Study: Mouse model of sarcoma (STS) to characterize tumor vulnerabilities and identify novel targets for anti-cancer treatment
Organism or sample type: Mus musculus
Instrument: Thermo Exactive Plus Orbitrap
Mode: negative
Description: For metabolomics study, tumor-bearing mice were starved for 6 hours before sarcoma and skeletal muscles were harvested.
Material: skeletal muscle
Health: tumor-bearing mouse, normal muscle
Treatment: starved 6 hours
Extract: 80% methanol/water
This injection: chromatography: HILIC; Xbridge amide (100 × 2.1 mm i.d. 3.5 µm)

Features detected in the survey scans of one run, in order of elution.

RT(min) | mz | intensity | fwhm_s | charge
2.39 | 214.988 | 1.1e4 | 12 | -
2.41 | 201.038 | 3.7e5 | 14 | -
2.41 | 94.981 | 2.8e5 | 20 | -
2.41 | 152.002 | 2.6e5 | 18 | -
2.41 | 114.936 | 2.4e5 | 20 | -
2.41 | 311.169 | 2.0e5 | 12 | 1
2.41 | 95.952 | 2.0e5 | 19 | -
2.41 | 325.184 | 1.7e5 | 13 | 1
2.41 | 146.983 | 1.6e5 | 15 | -
2.41 | 116.934 | 1.1e5 | 21 | -
2.41 | 125.995 | 8.4e4 | 19 | -
2.41 | 223.039 | 7.4e4 | 18 | -
2.41 | 117.929 | 7.3e4 | 17 | -
2.41 | 297.153 | 7.2e4 | 11 | -
2.41 | 339.200 | 6.9e4 | 12 | -
2.41 | 181.000 | 6.4e4 | 20 | -
2.41 | 160.062 | 6.1e4 | 17 | -
2.41 | 125.929 | 5.9e4 | 24 | -
2.41 | 140.986 | 5.9e4 | 15 | -
2.41 | 148.980 | 5.5e4 | 15 | -
2.41 | 152.039 | 4.8e4 | 6 | -
2.41 | 126.003 | 4.7e4 | 13 | -
2.41 | 153.982 | 3.8e4 | 19 | -
2.41 | 211.001 | 3.7e4 | 14 | -
2.41 | 534.356 | 3.6e4 | 8 | -
2.41 | 155.010 | 3.6e4 | 7 | -
2.41 | 104.018 | 3.5e4 | 12 | -
2.41 | 742.334 | 3.2e4 | 6 | -
2.41 | 158.912 | 3.1e4 | 6 | -
2.41 | 153.998 | 1.5e4 | 17 | -
2.41 | 140.002 | 1.3e4 | 23 | -
2.41 | 135.031 | 1.2e4 | 20 | -
2.41 | 281.051 | 1.2e4 | 7 | -
2.41 | 210.044 | 1.0e4 | 17 | -
2.43 | 79.957 | 1.1e5 | 10 | -
2.43 | 198.024 | 6.1e4 | 20 | -
2.43 | 223.997 | 4.5e4 | 12 | -
2.43 | 110.976 | 3.9e4 | 11 | -
2.43 | 160.911 | 3.7e4 | 7 | -
2.43 | 172.991 | 3.5e4 | 5 | -
